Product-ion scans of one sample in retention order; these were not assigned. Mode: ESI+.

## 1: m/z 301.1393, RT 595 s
++++ 50-100%: 301.140. +++ 20-50%: 258.279. ++ 5-20%: 119.961, 121.077, 135.124, 149.055, 149.130, 165.124, 191.093, 197.955.

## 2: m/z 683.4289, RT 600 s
++++ 50-100%: 683.430. ++ 5-20%: 169.080, 337.097, 347.150, 357.776, 437.205, 521.131, 543.872, 597.339, 657.174.

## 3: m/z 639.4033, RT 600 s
++++ 50-100%: 639.404. ++ 5-20%: 171.066, 272.249, 280.144, 315.950, 365.135, 388.341, 436.336, 489.259, 596.456.

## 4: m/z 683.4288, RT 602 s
++++ 50-100%: 683.432. ++ 5-20%: 327.230. + 0-5%: 226.952, 257.136, 361.252, 362.240, 375.245, 380.339, 555.720, 610.910.

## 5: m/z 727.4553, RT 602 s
++++ 50-100%: 727.456. ++ 5-20%: 327.223, 346.820, 380.180, 387.158, 420.195, 430.320, 467.848, 641.784, 725.562.

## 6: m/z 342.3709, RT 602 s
++++ 50-100%: 342.370. +++ 20-50%: 230.251. ++ 5-20%: 105.033, 133.059, 163.071, 174.189, 186.943, 308.890, 327.228, 333.219.

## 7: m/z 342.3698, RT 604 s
++++ 50-100%: 342.372. ++ 5-20%: 166.962, 174.177, 184.071, 292.870, 298.885, 302.142, 323.240, 324.143, 340.236.

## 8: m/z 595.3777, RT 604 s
++++ 50-100%: 595.380. +++ 20-50%: 327.230. ++ 5-20%: 197.118, 328.247, 382.395, 463.562, 464.810, 472.967, 497.911, 547.494.

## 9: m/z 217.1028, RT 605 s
++++ 50-100%: 217.105. ++ 5-20%: 130.077, 133.096, 165.006, 174.990, 176.039, 181.015, 186.097, 194.945, 208.003.

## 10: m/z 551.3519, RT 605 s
++++ 50-100%: 551.354. ++ 5-20%: 155.104, 287.163, 323.197, 327.236, 344.955, 360.904, 465.247, 475.347, 493.268.

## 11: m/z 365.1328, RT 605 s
++++ 50-100%: 327.230, 365.134. ++ 5-20%: 97.993, 175.923, 250.954, 286.303, 308.010, 319.946, 325.215, 363.244.

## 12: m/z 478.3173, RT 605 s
++++ 50-100%: 478.321. ++ 5-20%: 98.983, 100.001, 174.078, 194.204, 259.128, 329.198, 341.272, 434.253, 449.276.

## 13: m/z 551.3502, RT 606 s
++++ 50-100%: 551.355. ++ 5-20%: 135.126, 163.107, 171.069, 344.224, 425.222, 447.245, 465.239, 486.042, 530.239.

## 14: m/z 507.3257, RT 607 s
++++ 50-100%: 507.328. ++ 5-20%: 214.957, 217.985, 219.985, 280.157, 334.941, 427.176, 438.709, 455.511, 457.472.

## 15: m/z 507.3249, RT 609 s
++++ 50-100%: 507.329. ++ 5-20%: 171.061, 243.114, 313.243, 327.044, 421.202. + 0-5%: 203.106, 217.092, 298.878, 364.242.

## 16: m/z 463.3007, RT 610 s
++++ 50-100%: 463.301. ++ 5-20%: 112.998, 127.040, 149.001, 172.064, 213.079, 337.161, 368.173, 377.196, 461.362.

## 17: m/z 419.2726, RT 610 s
++++ 50-100%: 419.275. ++ 5-20%: 184.072, 193.949, 262.887, 312.194, 377.171, 377.221, 379.765, 384.691, 399.798.

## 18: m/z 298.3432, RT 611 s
++++ 50-100%: 298.346. ++ 5-20%: 152.995, 162.107, 183.137, 209.132, 219.920, 234.918, 250.128, 276.949, 279.225.

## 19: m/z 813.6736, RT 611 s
++++ 50-100%: 184.071. +++ 20-50%: 813.676. ++ 5-20%: 166.069, 360.148, 404.772, 457.212, 509.336, 528.901, 557.340, 706.106.

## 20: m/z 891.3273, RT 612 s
++++ 50-100%: 270.317, 622.027. +++ 20-50%: 271.318, 623.028. ++ 5-20%: 182.977, 319.206, 366.140, 391.186, 582.765, 806.721.

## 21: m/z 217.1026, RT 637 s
++++ 50-100%: 217.104. ++ 5-20%: 114.917, 148.897, 169.052, 174.096, 182.109, 193.010, 206.905. + 0-5%: 124.994.

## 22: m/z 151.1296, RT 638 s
++++ 50-100%: 135.104. +++ 20-50%: 134.097, 151.130. ++ 5-20%: 120.081, 136.107.

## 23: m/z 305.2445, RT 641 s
++++ 50-100%: 287.239, 305.249. +++ 20-50%: 121.104, 173.129, 201.166, 269.222. ++ 5-20%: 159.118, 231.175, 257.912, 288.242.

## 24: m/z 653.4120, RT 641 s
++++ 50-100%: 327.231. ++ 5-20%: 328.230, 330.248, 337.211, 339.191, 349.175, 351.193, 546.884, 551.618, 581.800.

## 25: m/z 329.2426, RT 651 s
++++ 50-100%: 327.227, 329.244. +++ 20-50%: 286.310. ++ 5-20%: 129.049, 144.910, 240.911, 264.082, 287.320, 288.314, 327.350.

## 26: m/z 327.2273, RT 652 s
++++ 50-100%: 327.230. +++ 20-50%: 286.312. ++ 5-20%: 156.969, 170.946, 270.057, 285.280, 287.306, 295.827, 314.389, 325.212.

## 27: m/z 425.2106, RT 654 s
++++ 50-100%: 425.214. ++ 5-20%: 112.012, 137.966, 163.041, 184.072, 193.982, 201.058, 313.208, 345.133, 365.177.

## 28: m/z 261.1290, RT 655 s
++++ 50-100%: 261.130. ++ 5-20%: 132.064, 158.925, 221.147, 236.881, 240.195, 244.125, 246.119, 259.160, 259.276.

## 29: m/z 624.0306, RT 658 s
++++ 50-100%: 622.031. ++ 5-20%: 269.934, 455.985, 477.987, 540.003, 558.011, 624.030. + 0-5%: 393.969, 413.977, 541.000.

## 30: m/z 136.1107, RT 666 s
++++ 50-100%: 121.088, 136.111. ++ 5-20%: 94.064, 94.864, 106.062, 119.078, 120.083, 122.061, 125.959, 134.097.

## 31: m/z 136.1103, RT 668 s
++++ 50-100%: 121.087, 136.112. +++ 20-50%: 134.097. ++ 5-20%: 106.065, 107.082, 120.082, 122.090.

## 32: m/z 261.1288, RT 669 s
++++ 50-100%: 261.132. ++ 5-20%: 183.980, 197.910, 201.007, 220.928, 238.978, 239.932, 259.104, 259.250, 259.280.

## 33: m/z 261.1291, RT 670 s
++++ 50-100%: 261.130. ++ 5-20%: 105.039, 143.996, 180.947, 180.985, 189.159, 198.992, 220.942, 223.057, 224.113.

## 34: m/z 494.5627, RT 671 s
++++ 50-100%: 494.566. ++ 5-20%: 213.900, 250.941, 256.906, 282.952, 301.057, 340.927, 430.890, 471.264, 472.890.

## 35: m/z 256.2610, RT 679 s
++++ 50-100%: 256.262. ++ 5-20%: 116.104, 144.137, 212.937. + 0-5%: 111.081, 136.083, 158.930, 190.923, 203.138, 253.869.

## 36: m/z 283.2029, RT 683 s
++++ 50-100%: 128.999, 153.071, 163.188, 165.075, 171.080, 236.091, 241.167, 242.123, 268.287, 269.194.

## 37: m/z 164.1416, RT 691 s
++++ 50-100%: 164.141. +++ 20-50%: 134.093, 135.104. ++ 5-20%: 98.969, 101.863, 116.931, 121.089, 140.028, 148.110, 149.117.

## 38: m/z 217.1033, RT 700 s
++++ 50-100%: 217.103. ++ 5-20%: 131.001, 132.900, 145.025, 166.058, 187.073, 195.991. + 0-5%: 211.841.

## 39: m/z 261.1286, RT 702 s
++++ 50-100%: 261.131. ++ 5-20%: 128.049, 135.117, 174.911, 218.932, 222.181, 258.267, 259.103, 259.204, 259.287.

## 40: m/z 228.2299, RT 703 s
++++ 50-100%: 228.231. ++ 5-20%: 114.921, 117.936, 156.974, 162.985, 181.953, 186.957, 203.143, 213.862, 226.217.

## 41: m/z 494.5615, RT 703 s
++++ 50-100%: 494.565. ++ 5-20%: 123.079, 266.955, 296.132, 348.661, 373.827, 407.873, 411.874, 414.374, 425.171.

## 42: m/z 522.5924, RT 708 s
++++ 50-100%: 522.597. ++ 5-20%: 184.069, 236.964, 240.957, 325.236, 346.246, 433.957, 460.132, 477.971, 495.290.

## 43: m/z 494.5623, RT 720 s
++++ 50-100%: 494.565. ++ 5-20%: 212.241, 242.284, 270.973, 280.831, 430.122, 464.891, 466.966, 471.316, 492.321.

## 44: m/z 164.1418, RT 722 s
++++ 50-100%: 135.104, 164.141. +++ 20-50%: 134.094. ++ 5-20%: 118.074, 122.087, 136.106, 149.119, 149.157, 151.137, 162.109.

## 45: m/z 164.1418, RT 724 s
++++ 50-100%: 164.143. +++ 20-50%: 134.096, 135.101, 149.120. ++ 5-20%: 91.056, 107.065, 120.082, 137.020, 142.030, 148.111.

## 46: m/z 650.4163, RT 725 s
++++ 50-100%: 650.419. +++ 20-50%: 226.950. ++ 5-20%: 123.123, 244.993, 264.260, 313.257, 360.320, 493.795, 553.452, 647.945.

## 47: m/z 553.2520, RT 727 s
++++ 50-100%: 553.256. ++ 5-20%: 278.896, 373.727, 419.179, 463.674, 465.261, 545.289, 550.621, 551.380, 551.633.

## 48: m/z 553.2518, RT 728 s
++++ 50-100%: 553.258. +++ 20-50%: 264.267. ++ 5-20%: 205.026, 282.866, 399.946, 411.337, 419.178, 514.194, 551.370, 551.635.

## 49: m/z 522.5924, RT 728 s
++++ 50-100%: 522.596. ++ 5-20%: 135.006, 174.964, 242.132, 270.276, 270.312, 278.890, 302.942, 321.258, 481.301.

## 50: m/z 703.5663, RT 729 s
++++ 50-100%: 184.074. ++ 5-20%: 135.001, 217.105, 262.929, 266.894, 316.166, 325.276, 417.276, 566.891, 703.576.

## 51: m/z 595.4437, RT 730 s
++++ 50-100%: 309.218. ++ 5-20%: 177.111, 188.101, 232.126, 288.919, 310.221, 327.228, 328.233, 510.172, 585.305.

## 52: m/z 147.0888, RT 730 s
++++ 50-100%: 134.095, 135.103. +++ 20-50%: 120.081, 133.959. ++ 5-20%: 118.976, 121.967, 123.968, 124.014, 131.959, 147.088.

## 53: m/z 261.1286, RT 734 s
++++ 50-100%: 261.131. ++ 5-20%: 159.890, 203.144, 204.140, 209.130, 259.280. + 0-5%: 119.086.

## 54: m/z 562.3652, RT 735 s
++++ 50-100%: 562.364. +++ 20-50%: 256.261, 559.433, 560.432. ++ 5-20%: 210.187, 218.962, 320.306, 374.925, 407.347, 524.298.

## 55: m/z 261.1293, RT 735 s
++++ 50-100%: 261.130. ++ 5-20%: 101.063, 135.006, 158.918, 159.118, 222.184, 231.097, 258.283, 259.090, 259.280.

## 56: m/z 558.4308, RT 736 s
++++ 50-100%: 256.263, 558.434. ++ 5-20%: 107.980, 158.108, 290.970, 352.888, 398.331, 445.828, 540.406, 541.429.

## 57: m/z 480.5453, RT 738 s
++++ 50-100%: 480.545. ++ 5-20%: 112.956, 188.125, 228.277, 440.215, 447.334, 464.415, 477.319, 478.247, 478.402.

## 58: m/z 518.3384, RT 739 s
++++ 50-100%: 518.341. ++ 5-20%: 221.081, 226.948, 304.975, 346.998, 462.260, 477.346, 507.842, 515.392, 516.384.

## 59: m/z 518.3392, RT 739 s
++++ 50-100%: 518.341. ++ 5-20%: 202.087, 221.132, 222.136, 270.318, 466.859, 475.320, 476.328, 515.366, 516.396.

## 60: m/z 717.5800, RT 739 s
++++ 50-100%: 184.072. +++ 20-50%: 717.587. ++ 5-20%: 200.962, 306.304, 447.911, 451.282, 499.912, 575.533, 577.553, 659.271.

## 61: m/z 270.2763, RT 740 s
++++ 50-100%: 270.278. ++ 5-20%: 116.007, 117.067, 145.092, 151.144, 160.116, 171.113, 189.912, 192.911, 217.202.

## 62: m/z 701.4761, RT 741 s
++++ 50-100%: 184.072, 701.478. ++ 5-20%: 302.211, 313.275, 341.883, 439.885, 495.583, 508.936, 629.865, 641.179.

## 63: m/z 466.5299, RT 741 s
++++ 50-100%: 466.530. ++ 5-20%: 137.135, 179.033, 210.086, 242.290, 315.176, 349.702, 413.835, 447.393, 463.138.

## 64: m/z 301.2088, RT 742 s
++++ 50-100%: 301.211. +++ 20-50%: 258.253. ++ 5-20%: 109.062, 153.125, 164.156, 239.239, 240.241, 257.251, 275.269, 276.270.

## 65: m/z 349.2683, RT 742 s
++++ 50-100%: 349.271. +++ 20-50%: 309.223. ++ 5-20%: 162.130, 189.006, 262.945, 301.214, 302.229, 327.228, 333.275, 334.283.

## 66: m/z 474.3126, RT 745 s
++++ 50-100%: 474.318. +++ 20-50%: 270.977. ++ 5-20%: 107.049, 114.054, 135.117, 136.916, 241.198, 338.934, 392.790, 471.318.

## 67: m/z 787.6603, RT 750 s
++++ 50-100%: 184.072. ++ 5-20%: 200.948, 224.957, 226.950, 336.780, 362.873, 378.928, 465.347, 603.521, 605.545.

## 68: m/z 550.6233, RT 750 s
++++ 50-100%: 550.626. +++ 20-50%: 264.273. ++ 5-20%: 162.982, 234.934, 286.300, 313.331, 321.222, 378.362, 508.326, 536.463.

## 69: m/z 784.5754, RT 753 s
++++ 50-100%: 184.073. +++ 20-50%: 784.585. ++ 5-20%: 110.020, 142.032, 184.032, 342.715, 353.214, 369.201, 437.963, 659.880.

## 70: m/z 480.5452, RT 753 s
++++ 50-100%: 480.551. ++ 5-20%: 128.965, 134.997, 200.949, 244.209, 333.955, 348.858, 366.891, 454.951, 478.335.

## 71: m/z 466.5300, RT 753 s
++++ 50-100%: 466.535. ++ 5-20%: 128.950, 144.996, 228.906, 243.954, 341.169, 356.911, 415.177, 423.322, 464.368.

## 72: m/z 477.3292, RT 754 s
++++ 50-100%: 475.323. +++ 20-50%: 245.149, 252.874, 256.307, 271.977, 436.365, 475.486. ++ 5-20%: 98.981, 135.006, 436.332.

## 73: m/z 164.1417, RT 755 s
++++ 50-100%: 164.143. +++ 20-50%: 135.104. ++ 5-20%: 120.077, 123.966, 134.094, 136.105, 149.117. + 0-5%: 133.075, 137.151, 150.123.

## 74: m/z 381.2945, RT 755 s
++++ 50-100%: 381.297. ++ 5-20%: 158.971, 185.072, 199.054, 208.138, 264.281, 300.805, 339.781, 347.688, 379.280.

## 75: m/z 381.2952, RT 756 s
++++ 50-100%: 381.296. ++ 5-20%: 158.965, 177.135, 245.074, 257.226, 270.974, 297.065, 298.057, 327.660, 364.277.

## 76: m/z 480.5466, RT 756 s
++++ 50-100%: 480.551. ++ 5-20%: 186.883, 226.980, 233.238, 242.282, 299.192, 347.095, 399.154, 443.256, 478.336.

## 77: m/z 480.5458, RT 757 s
++++ 50-100%: 480.548. ++ 5-20%: 200.928, 218.935, 229.270, 256.304, 308.841, 364.889, 439.301, 470.711, 478.263.

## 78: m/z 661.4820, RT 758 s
++++ 50-100%: 661.484. ++ 5-20%: 145.130, 158.964, 359.140, 386.269, 453.267, 615.429, 617.175, 621.403, 659.541.

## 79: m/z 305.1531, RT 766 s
++++ 50-100%: 305.157. ++ 5-20%: 90.980, 138.994, 217.877, 271.239, 303.147, 303.181. + 0-5%: 144.986.

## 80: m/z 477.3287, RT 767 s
++++ 50-100%: 270.972, 475.322, 477.336. +++ 20-50%: 254.278, 336.856, 351.186, 395.228, 421.302, 433.303, 475.486.

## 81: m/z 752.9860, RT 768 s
++++ 50-100%: 752.988. +++ 20-50%: 164.007, 184.069, 406.945, 592.574, 711.527. ++ 5-20%: 244.985, 346.783, 408.348, 615.548.

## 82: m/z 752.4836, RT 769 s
++++ 50-100%: 752.484. +++ 20-50%: 570.533, 712.548, 750.523. ++ 5-20%: 184.073, 226.950, 675.631, 706.857, 711.542, 749.695.

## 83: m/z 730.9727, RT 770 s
++++ 50-100%: 730.978. +++ 20-50%: 184.074. ++ 5-20%: 345.288, 589.552, 591.569, 592.573, 668.490, 727.560, 728.533, 728.596.

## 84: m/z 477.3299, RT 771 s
++++ 50-100%: 477.336. +++ 20-50%: 270.974. ++ 5-20%: 107.965, 119.084, 135.002, 149.057, 149.074, 200.950, 475.323, 475.825.

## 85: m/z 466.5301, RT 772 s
++++ 50-100%: 466.534. ++ 5-20%: 166.087, 200.948, 216.115, 265.965, 271.170, 311.927, 313.208, 449.298, 464.321.

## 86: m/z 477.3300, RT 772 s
++++ 50-100%: 475.319, 477.329. +++ 20-50%: 135.008, 179.180, 186.095, 270.312, 270.973, 435.281, 475.430, 475.473.

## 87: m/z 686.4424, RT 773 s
++++ 50-100%: 686.447. ++ 5-20%: 226.951, 347.892, 354.220, 357.197, 465.325, 474.969, 617.168, 671.535, 684.475.

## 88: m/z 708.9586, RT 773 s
++++ 50-100%: 184.071, 708.962. +++ 20-50%: 186.075, 705.586, 706.579. ++ 5-20%: 185.077, 217.923, 269.978, 684.933, 705.942.

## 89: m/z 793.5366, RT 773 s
++++ 50-100%: 725.557, 793.537. +++ 20-50%: 184.074, 542.490, 544.500, 666.474, 667.493, 726.558, 791.540. ++ 5-20%: 146.982.

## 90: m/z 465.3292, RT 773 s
++++ 50-100%: 465.333. +++ 20-50%: 463.333. ++ 5-20%: 200.954, 209.130, 247.135, 391.343, 405.281, 422.275, 423.349, 424.343.

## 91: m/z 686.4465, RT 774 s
++++ 50-100%: 686.449. ++ 5-20%: 135.008, 184.077, 192.066, 294.279, 299.016, 548.505, 637.908, 645.111, 683.437.

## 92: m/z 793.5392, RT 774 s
++++ 50-100%: 542.490, 725.554. +++ 20-50%: 226.951, 543.491, 666.486, 726.556, 727.566, 790.641, 791.546, 793.547.

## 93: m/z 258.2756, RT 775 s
++++ 50-100%: 130.964, 139.111, 256.262. +++ 20-50%: 135.003, 200.943, 217.096, 258.279. ++ 5-20%: 245.158.

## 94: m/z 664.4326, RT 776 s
++++ 50-100%: 200.962, 226.953, 264.267, 445.965, 460.929, 481.243, 493.311, 590.385, 661.595, 662.539.

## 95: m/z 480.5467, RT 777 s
++++ 50-100%: 242.288, 478.351. +++ 20-50%: 97.106, 216.936, 256.298, 409.321, 456.371, 460.342, 464.502, 477.357.

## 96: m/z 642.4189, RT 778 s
++++ 50-100%: 255.232, 283.269, 576.894, 640.595. +++ 20-50%: 308.954, 335.143, 357.198, 476.244, 623.259, 640.458.

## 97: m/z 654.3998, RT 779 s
++++ 50-100%: 620.413. +++ 20-50%: 620.916, 621.420. ++ 5-20%: 150.135, 217.105, 244.976, 355.181, 616.178, 620.862, 621.922.

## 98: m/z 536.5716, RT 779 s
++++ 50-100%: 135.003, 216.100, 282.287, 284.297, 299.313, 371.274, 371.767, 384.861, 489.420, 507.513.

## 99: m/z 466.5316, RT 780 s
++++ 50-100%: 466.533. +++ 20-50%: 423.319. ++ 5-20%: 149.094, 179.175, 191.025, 202.988, 230.251, 241.152, 256.263, 271.324.

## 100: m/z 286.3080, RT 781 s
++++ 50-100%: 286.311. ++ 5-20%: 135.004, 153.069, 153.128, 162.901, 163.115, 202.141, 217.111, 226.120, 284.293.

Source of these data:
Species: Actinomyces meyeri
Acquired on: maXis
Preparation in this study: Biofilm ethyl acetate extraction, then acetonitrile/methanol; UHPLC Kinetex C18 with maXis qTOF, positive ESI, m/z 100-2000, data-dependent MS/MS.
This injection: material: biofilm extract
Project: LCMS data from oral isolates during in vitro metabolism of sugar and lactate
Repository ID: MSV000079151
